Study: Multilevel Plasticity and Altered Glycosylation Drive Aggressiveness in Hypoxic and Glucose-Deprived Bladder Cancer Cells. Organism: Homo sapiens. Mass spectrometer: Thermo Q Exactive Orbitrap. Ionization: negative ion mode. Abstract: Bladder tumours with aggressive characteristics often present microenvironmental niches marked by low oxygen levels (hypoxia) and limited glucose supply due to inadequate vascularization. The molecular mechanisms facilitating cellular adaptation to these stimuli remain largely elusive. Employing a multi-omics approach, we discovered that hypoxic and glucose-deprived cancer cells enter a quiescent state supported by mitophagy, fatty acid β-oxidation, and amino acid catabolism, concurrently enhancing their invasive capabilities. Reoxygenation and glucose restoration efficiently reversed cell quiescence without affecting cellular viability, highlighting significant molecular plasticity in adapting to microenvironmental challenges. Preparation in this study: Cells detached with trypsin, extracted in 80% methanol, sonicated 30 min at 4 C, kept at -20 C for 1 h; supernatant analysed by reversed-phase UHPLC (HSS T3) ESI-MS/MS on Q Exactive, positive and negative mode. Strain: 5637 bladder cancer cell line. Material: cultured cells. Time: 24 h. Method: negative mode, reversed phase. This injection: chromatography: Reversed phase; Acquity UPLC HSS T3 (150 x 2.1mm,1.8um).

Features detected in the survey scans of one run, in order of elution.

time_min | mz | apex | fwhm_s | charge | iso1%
2.68 | 148.9424 | 8.5e4 | 73 | - | -
2.68 | 205.1083 | 7.9e4 | 8 | - | -
2.68 | 216.8851 | 7.9e4 | 33 | - | -
2.68 | 156.0298 | 6.4e4 | 13 | - | -
2.68 | 98.9549 | 6.2e4 | 8 | - | -
2.70 | 273.0078 | 2.4e5 | 7 | - | -
2.70 | 257.0352 | 1.6e5 | 5 | - | -
2.70 | 174.9477 | 1.6e5 | 77 | - | -
2.70 | 115.0756 | 1.2e5 | 413 | - | -
2.70 | 230.9965 | 8.4e4 | 11 | - | -
2.70 | 538.7491 | 8.0e4 | 26 | - | -
2.70 | 192.9496 | 7.6e4 | 18 | - | -
2.70 | 178.9202 | 6.5e4 | 11 | - | -
2.70 | 249.9112 | 5.9e4 | 28 | - | -
2.72 | 441.1894 | 3.9e5 | 5 | - | -
2.72 | 187.8522 | 8.0e4 | 76 | - | -
2.72 | 139.9774 | 7.8e4 | 71 | - | -
2.72 | 190.9194 | 7.3e4 | 39 | - | -
2.72 | 268.8748 | 7.0e4 | 21 | - | -
2.72 | 150.9760 | 6.9e4 | 12 | - | -
2.72 | 179.0414 | 6.5e4 | 26 | - | -
2.72 | 307.9381 | 5.3e4 | 12 | - | -
2.74 | 240.8795 | 2.8e5 | 184 | - | -
2.74 | 135.0445 | 1.9e5 | 41 | - | -
2.74 | 289.0617 | 1.3e5 | 5 | - | -
2.74 | 167.0380 | 1.2e5 | 13 | - | -
2.74 | 199.0976 | 1.0e5 | 18 | - | -
2.74 | 174.9634 | 9.3e4 | 28 | - | -
2.76 | 259.0283 | 1.7e5 | 7 | - | -
2.76 | 179.0346 | 1.7e5 | 13 | - | -
2.76 | 217.1084 | 1.1e5 | 9 | - | -
2.76 | 311.8713 | 8.0e4 | 17 | - | -
2.76 | 326.8435 | 7.4e4 | 24 | - | -
2.76 | 195.8882 | 6.3e4 | 17 | - | -
2.79 | 123.9456 | 3.1e5 | 260 | - | -
2.79 | 178.9236 | 8.8e4 | 39 | - | -
2.79 | 168.8753 | 8.1e4 | 20 | - | -
2.79 | 99.0078 | 6.0e4 | 8 | - | -
2.81 | 305.9186 | 7.3e4 | 25 | - | -
2.81 | 324.7920 | 6.8e4 | 7 | - | -
2.81 | 333.7929 | 6.7e4 | 12 | - | -
2.83 | 207.0512 | 1.6e5 | 375 | - | -
2.83 | 168.0299 | 1.4e5 | 18 | - | -
2.83 | 149.0238 | 8.5e4 | 28 | - | -
2.85 | 270.9920 | 1.2e5 | 8 | - | -
2.85 | 174.9696 | 9.8e4 | 16 | - | -
2.85 | 218.9314 | 8.7e4 | 77 | - | -
2.85 | 246.9269 | 7.9e4 | 16 | - | -
2.85 | 138.8595 | 7.1e4 | 29 | - | -
2.87 | 200.1292 | 1.4e5 | 5 | - | -
2.87 | 191.0348 | 1.2e5 | 341 | - | -
2.87 | 178.9918 | 1.2e5 | 17 | - | -
2.89 | 231.9321 | 3.2e5 | 305 | - | -
2.89 | 127.0757 | 2.2e5 | 12 | - | -
2.89 | 329.8455 | 9.4e4 | 62 | - | -
2.89 | 156.8949 | 8.9e4 | 93 | - | -
2.89 | 309.8683 | 7.4e4 | 29 | - | -
2.89 | 217.8780 | 7.4e4 | 10 | - | -
2.89 | 263.8897 | 6.9e4 | 5 | - | -
2.89 | 178.9201 | 6.8e4 | 10 | - | -
2.89 | 270.9132 | 6.6e4 | 21 | - | -
2.89 | 185.9392 | 5.4e4 | 12 | - | -
2.92 | 278.9031 | 3.6e5 | 167 | - | -
2.92 | 229.9594 | 2.6e5 | 194 | - | -
2.92 | 165.0553 | 1.4e5 | 7 | - | -
2.92 | 240.9239 | 7.6e4 | 12 | - | -
2.92 | 208.0981 | 7.4e4 | 20 | - | -
2.92 | 193.9109 | 7.0e4 | 10 | - | -
2.92 | 240.8302 | 6.9e4 | 8 | - | -
2.94 | 245.9510 | 2.0e5 | 209 | - | -
2.94 | 134.8744 | 7.6e4 | 27 | - | -
2.94 | 207.9762 | 7.5e4 | 34 | - | -
2.94 | 144.9087 | 7.4e4 | 39 | - | -
2.94 | 318.9078 | 6.7e4 | 18 | - | -
2.94 | 255.8230 | 6.6e4 | 13 | - | -
2.96 | 178.9863 | 1.1e5 | 34 | - | -
2.96 | 274.8917 | 8.1e4 | 27 | - | -
2.96 | 387.8426 | 7.5e4 | 50 | - | -
2.96 | 161.8421 | 7.3e4 | 24 | - | -
2.96 | 154.9594 | 7.0e4 | 14 | - | -
2.98 | 211.0977 | 3.8e5 | 8 | - | -
2.98 | 256.8390 | 1.0e5 | 238 | - | -
2.98 | 168.9889 | 8.0e4 | 13 | - | -
2.98 | 222.8636 | 7.7e4 | 10 | - | -
2.98 | 101.9240 | 7.7e4 | 14 | - | -
2.98 | 324.7920 | 7.6e4 | 13 | - | -
2.98 | 328.8370 | 7.4e4 | 18 | - | -
2.98 | 424.7848 | 6.6e4 | 24 | - | -
2.98 | 99.0078 | 6.2e4 | 7 | - | -
3.00 | 423.1789 | 5.1e5 | 5 | - | -
3.00 | 145.0864 | 2.8e5 | 13 | - | -
3.00 | 120.8980 | 7.2e4 | 34 | - | -
3.00 | 202.0090 | 6.6e4 | 13 | - | -
3.00 | 310.9317 | 6.6e4 | 7 | - | -
3.03 | 178.9692 | 1.3e5 | 69 | - | -
3.03 | 534.8062 | 9.9e4 | 159 | - | -
3.03 | 316.8258 | 8.1e4 | 13 | - | -
3.03 | 324.8800 | 7.7e4 | 16 | - | -
3.03 | 362.8763 | 7.4e4 | 16 | - | -
3.03 | 418.8960 | 7.0e4 | 29 | - | -
3.05 | 267.8988 | 2.7e5 | 169 | - | -
3.05 | 190.9354 | 9.7e4 | 62 | - | -
3.05 | 180.8400 | 9.7e4 | 47 | - | -
3.05 | 252.9974 | 9.5e4 | 90 | - | -
3.05 | 175.0974 | 9.5e4 | 20 | - | -
3.05 | 299.8361 | 7.7e4 | 49 | - | -
3.05 | 336.8935 | 7.2e4 | 24 | - | -
3.07 | 311.8712 | 8.5e4 | 33 | - | -
3.07 | 287.0457 | 7.2e4 | 12 | - | -
3.07 | 192.9496 | 7.2e4 | 5 | - | -
3.09 | 189.1131 | 1.8e5 | 9 | - | -
3.09 | 303.0183 | 1.1e5 | 21 | - | -
3.09 | 305.9105 | 8.8e4 | 69 | - | -
3.09 | 224.9511 | 8.4e4 | 85 | - | -
3.09 | 118.0039 | 6.6e4 | 20 | - | -
3.11 | 154.0868 | 3.9e5 | 10 | - | -
3.11 | 122.9872 | 2.1e5 | 220 | - | -
3.11 | 264.9642 | 8.5e4 | 44 | - | -
3.11 | 217.0986 | 7.6e4 | 21 | - | -
3.11 | 134.9138 | 7.5e4 | 92 | - | -
3.11 | 150.9150 | 7.4e4 | 14 | - | -
3.11 | 138.8595 | 6.2e4 | 9 | - | -
3.13 | 214.8911 | 1.2e5 | 10 | - | -
3.13 | 174.9633 | 1.1e5 | 42 | - | -
3.13 | 248.9133 | 9.9e4 | 90 | - | -
3.13 | 283.8760 | 8.2e4 | 44 | - | -
3.13 | 313.8311 | 7.0e4 | 13 | - | -
3.13 | 101.9239 | 6.4e4 | 10 | - | -
3.13 | 129.9906 | 6.1e4 | 14 | - | -
3.16 | 287.0233 | 4.5e5 | 5 | - | -
3.16 | 280.9416 | 3.9e5 | 192 | - | -
3.16 | 165.9395 | 6.8e4 | 26 | - | -
3.16 | 146.0241 | 6.3e4 | 9 | - | -
3.18 | 281.0108 | 3.2e5 | 8 | - | -
3.18 | 253.0156 | 1.0e5 | 5 | - | -
3.18 | 296.8312 | 7.9e4 | 74 | - | -
3.18 | 358.9738 | 7.9e4 | 24 | - | -
3.18 | 156.0297 | 6.8e4 | 20 | - | -
3.20 | 178.9899 | 1.7e5 | 33 | - | -
3.20 | 174.9678 | 1.7e5 | 27 | - | -
3.20 | 253.0760 | 1.6e5 | 9 | - | -
3.20 | 178.9855 | 1.0e5 | 12 | - | -
3.20 | 222.8996 | 7.4e4 | 62 | - | -
3.20 | 322.9176 | 6.1e4 | 34 | - | -
3.22 | 298.8360 | 5.2e5 | 255 | - | -
3.22 | 183.1025 | 1.3e5 | 24 | - | -
3.22 | 193.0503 | 9.8e4 | 13 | - | -
3.22 | 214.8694 | 9.1e4 | 87 | - | -
3.22 | 326.8434 | 8.0e4 | 9 | - | -
3.22 | 172.1420 | 6.9e4 | 24 | - | -
3.24 | 242.0408 | 3.7e5 | 5 | - | -
3.24 | 380.8669 | 3.4e5 | 186 | - | -
3.24 | 178.9635 | 1.9e5 | 29 | - | -
3.24 | 190.9137 | 1.0e5 | 38 | - | -
3.24 | 168.8751 | 8.3e4 | 21 | - | -
3.24 | 144.1105 | 7.0e4 | 20 | - | -
3.24 | 257.9545 | 7.0e4 | 9 | - | -
3.26 | 173.1180 | 5.4e5 | 8 | - | -
3.26 | 308.8867 | 7.7e4 | 26 | - | -
3.26 | 193.9108 | 7.5e4 | 27 | - | -
3.26 | 240.8304 | 6.1e4 | 16 | - | -
3.29 | 201.8479 | 8.4e4 | 105 | - | -
3.29 | 360.8415 | 7.8e4 | 46 | - | -
3.31 | 199.0975 | 9.5e4 | 26 | - | -
3.31 | 283.2651 | 8.8e4 | 12 | - | -
3.31 | 80.9738 | 7.9e4 | 77 | - | -
3.33 | 155.1072 | 2.0e5 | 9 | - | -
3.33 | 119.9143 | 2.0e5 | 312 | - | -
3.33 | 75.0076 | 8.0e4 | 50 | - | -
3.33 | 341.8374 | 7.8e4 | 33 | - | -
3.33 | 315.8056 | 7.7e4 | 38 | - | -
3.35 | 314.8186 | 2.2e5 | 201 | - | -
3.35 | 178.9853 | 1.1e5 | 30 | - | -
3.35 | 182.9669 | 9.1e4 | 67 | - | -
3.35 | 306.7735 | 8.7e4 | 50 | - | -
3.35 | 150.9149 | 7.5e4 | 7 | - | -
3.35 | 185.8452 | 7.2e4 | 7 | - | -
3.35 | 518.8338 | 7.1e4 | 14 | - | -
3.35 | 78.9579 | 6.5e4 | 7 | - | -
3.35 | 316.8707 | 6.5e4 | 10 | - | -
3.37 | 227.0928 | 4.7e5 | 6 | - | -
3.37 | 143.9009 | 2.8e5 | 309 | - | -
3.37 | 181.0538 | 1.4e5 | 9 | - | -
3.37 | 214.8911 | 1.1e5 | 14 | - | -
3.40 | 245.0123 | 2.7e5 | 9 | - | -
3.40 | 275.0460 | 1.8e5 | 9 | - | -
3.40 | 233.0616 | 1.2e5 | 7 | - | -
3.40 | 290.8623 | 1.2e5 | 179 | - | -
3.40 | 378.8465 | 9.1e4 | 43 | - | -
3.40 | 222.8636 | 7.6e4 | 14 | - | -
3.40 | 101.9239 | 6.3e4 | 8 | - | -
3.42 | 250.9880 | 3.4e5 | 7 | - | -
3.42 | 266.9606 | 3.1e5 | 7 | - | -
3.42 | 255.0098 | 1.8e5 | 7 | - | -
3.42 | 155.0708 | 1.0e5 | 22 | - | -
3.44 | 250.8590 | 2.3e5 | 204 | - | -
3.44 | 122.0320 | 1.5e5 | 16 | - | -
3.44 | 178.9201 | 8.9e4 | 17 | - | -
3.44 | 296.8313 | 6.8e4 | 9 | - | -
3.44 | 246.8485 | 6.1e4 | 9 | - | -
3.46 | 105.9350 | 2.8e5 | 315 | - | -
3.46 | 211.0978 | 1.0e5 | 7 | - | -
3.46 | 397.8569 | 1.0e5 | 188 | - | -
3.46 | 267.8752 | 9.0e4 | 30 | - | -
3.46 | 138.8594 | 6.8e4 | 10 | - | -
3.46 | 202.0090 | 6.4e4 | 9 | - | -
3.48 | 238.9575 | 1.5e5 | 191 | - | -
3.48 | 324.8800 | 7.5e4 | 21 | - | -
3.48 | 222.8996 | 7.0e4 | 14 | - | -
3.50 | 151.0395 | 4.8e5 | 52 | - | -
3.50 | 300.8910 | 4.6e5 | 187 | - | -
3.50 | 284.9188 | 1.6e5 | 179 | - | -
3.50 | 312.9138 | 1.3e5 | 182 | - | -
3.50 | 165.9394 | 8.6e4 | 14 | - | -
3.50 | 120.8980 | 8.4e4 | 26 | - | -
3.50 | 316.8258 | 6.5e4 | 16 | - | -
3.53 | 174.9476 | 1.5e5 | 55 | - | -
3.53 | 280.9989 | 1.5e5 | 6 | - | -
3.53 | 214.8985 | 1.4e5 | 53 | - | -
3.53 | 266.8860 | 1.4e5 | 291 | - | -
3.53 | 235.9609 | 1.4e5 | 224 | - | -
3.53 | 272.9598 | 8.7e4 | 20 | - | -
3.53 | 316.8156 | 8.5e4 | 64 | - | -
3.53 | 412.8396 | 7.5e4 | 21 | - | -
3.53 | 148.9424 | 7.2e4 | 16 | - | -
3.53 | 190.9194 | 6.6e4 | 13 | - | -
3.55 | 183.0007 | 3.9e5 | 12 | - | -
3.55 | 182.9818 | 2.4e5 | 13 | - | -
3.55 | 112.9901 | 2.1e5 | 8 | - | -
3.55 | 272.8837 | 1.5e5 | 182 | - | -
3.55 | 242.8764 | 1.1e5 | 231 | - | -
3.55 | 183.0545 | 1.1e5 | 10 | - | -
3.55 | 129.0185 | 8.8e4 | 36 | - | -
3.55 | 172.1420 | 7.9e4 | 124 | - | -
3.55 | 178.8400 | 7.4e4 | 29 | - | -
3.55 | 267.8491 | 7.4e4 | 56 | - | -
3.57 | 100.9525 | 1.0e5 | 262 | - | -
3.57 | 123.0080 | 8.8e4 | 153 | - | -
3.57 | 137.0350 | 8.4e4 | 84 | - | -
3.57 | 283.2649 | 7.4e4 | 10 | - | -
3.57 | 254.9421 | 7.2e4 | 10 | - | -
3.57 | 308.8867 | 6.5e4 | 8 | - | -
3.59 | 348.9751 | 4.0e5 | 9 | - | -
3.59 | 173.1180 | 3.3e5 | 9 | - | -
3.59 | 335.8630 | 3.3e5 | 271 | - | -
3.59 | 218.9651 | 3.1e5 | 14 | - | -
3.59 | 210.9623 | 3.0e5 | 167 | - | -
3.59 | 191.9323 | 2.9e5 | 283 | - | -
3.59 | 227.9740 | 2.8e5 | 13 | - | -
3.59 | 174.9426 | 2.4e5 | 27 | - | -
3.59 | 147.9414 | 1.9e5 | 304 | - | -
3.59 | 282.9143 | 1.8e5 | 10 | - | -
3.59 | 163.0396 | 1.4e5 | 26 | - | -
3.59 | 328.8861 | 1.2e5 | 182 | - | -
3.59 | 146.9280 | 1.2e5 | 60 | - | -
3.59 | 308.7706 | 9.1e4 | 102 | - | -
3.59 | 146.9442 | 8.5e4 | 209 | - | -
3.59 | 146.0241 | 8.1e4 | 12 | - | -
3.59 | 241.8790 | 7.1e4 | 14 | - | -
3.61 | 270.9636 | 4.2e5 | 13 | - | -
3.61 | 298.9587 | 2.2e5 | 13 | - | -
3.61 | 312.9476 | 1.5e5 | 10 | - | -
3.61 | 348.9410 | 1.2e5 | 16 | - | -
3.61 | 328.9197 | 1.2e5 | 9 | - | -
3.61 | 180.9888 | 1.1e5 | 13 | - | -
3.61 | 297.9317 | 8.1e4 | 97 | - | -
3.61 | 362.8753 | 7.8e4 | 10 | - | -
3.63 | 340.8368 | 5.1e5 | 270 | - | -
3.63 | 203.9368 | 2.2e5 | 312 | - | -
3.63 | 219.0665 | 1.6e5 | 6 | - | -
3.63 | 357.8272 | 1.3e5 | 190 | - | -
3.63 | 292.8917 | 1.2e5 | 165 | - | -
3.63 | 210.9837 | 1.2e5 | 9 | - | -
3.63 | 177.9662 | 7.8e4 | 44 | - | -
3.63 | 268.8831 | 7.2e4 | 14 | - | -
3.63 | 208.9171 | 7.1e4 | 10 | - | -
3.66 | 253.0759 | 1.3e5 | 7 | - | -
3.66 | 154.9469 | 8.5e4 | 127 | - | -
3.66 | 240.8302 | 8.2e4 | 16 | - | -
3.68 | 193.0504 | 3.1e5 | 9 | - | -
3.68 | 150.0013 | 2.9e5 | 70 | - | -
3.68 | 396.7899 | 1.4e5 | 201 | - | -
3.68 | 464.8235 | 9.1e4 | 191 | - | -
3.68 | 518.8332 | 8.1e4 | 14 | - | -
3.68 | 144.1105 | 8.1e4 | 117 | - | -
3.68 | 418.8960 | 7.1e4 | 22 | - | -
3.70 | 244.9859 | 2.1e5 | 14 | - | -
3.70 | 434.8688 | 2.0e5 | 201 | - | -
3.70 | 317.0338 | 1.6e5 | 13 | - | -
3.70 | 79.9562 | 1.3e5 | 271 | - | -
3.70 | 187.9417 | 1.1e5 | 299 | - | -
3.70 | 183.1024 | 1.1e5 | 76 | - | -
3.70 | 301.0616 | 9.7e4 | 12 | - | -
3.70 | 356.8931 | 8.6e4 | 130 | - | -
3.70 | 190.9353 | 8.5e4 | 14 | - | -
3.70 | 195.9390 | 7.3e4 | 30 | - | -
3.70 | 196.9439 | 7.0e4 | 16 | - | -
3.70 | 224.8901 | 6.6e4 | 17 | - | -
3.72 | 185.0817 | 3.2e5 | 9 | - | -
3.72 | 259.0282 | 2.0e5 | 9 | - | -
3.72 | 317.8232 | 1.6e5 | 228 | - | -
3.72 | 289.0615 | 1.4e5 | 5 | - | -
3.72 | 178.9854 | 1.1e5 | 21 | - | -
3.72 | 174.9628 | 1.1e5 | 85 | - | -
3.72 | 214.8908 | 1.0e5 | 34 | - | -
3.72 | 222.8996 | 8.3e4 | 101 | - | -
3.72 | 202.0091 | 7.8e4 | 65 | - | -
3.72 | 189.1130 | 7.8e4 | 6 | - | -
3.72 | 341.8371 | 6.4e4 | 6 | - | -
3.74 | 316.8021 | 1.6e5 | 229 | - | -
3.74 | 316.8153 | 8.4e4 | 6 | - | -
3.74 | 139.9774 | 7.9e4 | 33 | - | -
3.74 | 163.9408 | 6.7e4 | 17 | - | -
3.76 | 343.8217 | 1.4e5 | 259 | - | -
3.76 | 196.9842 | 1.1e5 | 21 | - | -
3.76 | 318.9078 | 8.2e4 | 18 | - | -
3.79 | 232.9250 | 2.1e5 | 358 | - | -
3.79 | 187.8764 | 1.2e5 | 18 | - | -
3.79 | 309.8682 | 8.7e4 | 13 | - | -
3.81 | 123.0079 | 1.0e5 | 201 | - | -
3.81 | 226.9813 | 8.3e4 | 34 | - | -
3.81 | 289.8864 | 6.5e4 | 13 | - | -
3.81 | 375.8168 | 6.2e4 | 10 | - | -
3.83 | 228.1609 | 5.6e5 | 7 | - | -
3.83 | 336.8597 | 3.9e5 | 204 | - | -
3.83 | 187.1338 | 2.7e5 | 10 | - | -
3.83 | 326.8311 | 1.6e5 | 276 | - | -
3.83 | 267.9222 | 1.6e5 | 145 | - | -
3.83 | 396.8390 | 1.3e5 | 174 | - | -
3.83 | 296.8405 | 9.7e4 | 118 | - | -
3.83 | 190.9193 | 7.2e4 | 22 | - | -
3.83 | 146.9321 | 6.9e4 | 13 | - | -
3.85 | 252.9948 | 2.0e5 | 12 | - | -
3.85 | 268.9194 | 1.1e5 | 220 | - | -
3.85 | 324.8799 | 8.0e4 | 21 | - | -
3.85 | 173.0452 | 6.4e4 | 17 | - | -
3.87 | 178.9639 | 2.5e5 | 29 | - | -
3.87 | 324.8583 | 2.3e5 | 278 | - | -
3.87 | 214.8637 | 1.9e5 | 40 | - | -
3.87 | 269.9369 | 1.7e5 | 187 | - | -
3.87 | 526.1673 | 1.7e5 | 5 | - | -
3.87 | 187.8464 | 1.6e5 | 43 | - | -
3.87 | 150.9718 | 1.2e5 | 64 | - | -
3.87 | 317.8811 | 1.1e5 | 184 | - | -
3.87 | 189.8431 | 9.9e4 | 26 | - | -
3.87 | 148.9424 | 9.1e4 | 86 | - | -
3.87 | 246.9659 | 7.9e4 | 65 | - | -
3.89 | 262.8594 | 2.7e5 | 228 | - | -
3.89 | 151.1123 | 1.5e5 | 5 | - | -
3.89 | 252.8302 | 1.2e5 | 247 | - | -
3.89 | 242.9168 | 1.2e5 | 200 | - | -
3.89 | 189.8709 | 9.9e4 | 36 | - | -
3.89 | 296.9484 | 9.5e4 | 25 | - | -
3.89 | 449.8488 | 8.9e4 | 102 | - | -
3.89 | 224.9274 | 8.4e4 | 8 | - | -
3.89 | 216.8852 | 8.3e4 | 52 | - | -
3.89 | 184.9503 | 7.3e4 | 12 | - | -
3.89 | 296.8312 | 6.7e4 | 20 | - | -
3.92 | 370.8392 | 1.4e5 | 196 | - | -
3.92 | 137.0349 | 1.2e5 | 142 | - | -
3.92 | 168.0299 | 8.8e4 | 12 | - | -
3.92 | 101.9239 | 7.9e4 | 51 | - | -
3.92 | 518.8336 | 7.2e4 | 9 | - | -
3.92 | 218.9314 | 6.9e4 | 13 | - | -
3.94 | 276.9147 | 5.5e5 | 297 | - | -
3.94 | 200.9653 | 4.6e5 | 211 | - | -
3.94 | 185.1181 | 4.4e5 | 9 | - | -
3.94 | 173.1180 | 3.0e5 | 9 | - | -
3.94 | 293.9051 | 2.4e5 | 271 | - | -
3.94 | 213.9167 | 1.3e5 | 268 | - | -
3.94 | 341.8482 | 1.3e5 | 171 | - | -
3.94 | 178.9695 | 1.1e5 | 85 | - | -
3.94 | 178.8400 | 9.1e4 | 10 | - | -
3.94 | 229.9643 | 8.9e4 | 80 | - | -
3.94 | 182.9673 | 8.7e4 | 34 | - | -
3.94 | 341.8373 | 8.4e4 | 13 | - | -
3.94 | 124.8849 | 7.6e4 | 10 | - | -
3.94 | 224.9512 | 7.0e4 | 17 | - | -
3.94 | 249.9112 | 6.3e4 | 16 | - | -
3.96 | 222.9135 | 5.6e5 | 258 | - | -
3.96 | 466.8180 | 5.0e5 | 203 | - | -
3.96 | 236.0967 | 2.0e5 | 7 | - | -
3.96 | 368.8444 | 1.2e5 | 161 | - | -
3.96 | 318.7993 | 1.2e5 | 231 | - | -
3.98 | 236.9689 | 1.6e5 | 177 | - | -
4.00 | 306.8696 | 2.9e5 | 258 | - | -
4.00 | 369.8429 | 1.1e5 | 199 | - | -
4.00 | 324.7918 | 7.3e4 | 16 | - | -
4.00 | 326.9046 | 7.2e4 | 30 | - | -
4.02 | 315.8262 | 4.5e5 | 241 | 1 | 18
4.02 | 283.8761 | 8.4e4 | 99 | - | -
4.02 | 316.8154 | 7.8e4 | 17 | - | -
4.05 | 300.8327 | 1.7e5 | 280 | - | -
4.05 | 289.7965 | 1.5e5 | 207 | - | -
4.05 | 353.8498 | 1.2e5 | 213 | - | -
4.05 | 175.8733 | 1.1e5 | 315 | - | -
4.05 | 295.1233 | 7.0e4 | 5 | - | -
4.05 | 313.8311 | 6.6e4 | 35 | - | -
4.07 | 192.0487 | 5.8e5 | 7 | - | -
4.07 | 243.9043 | 1.1e5 | 217 | - | -
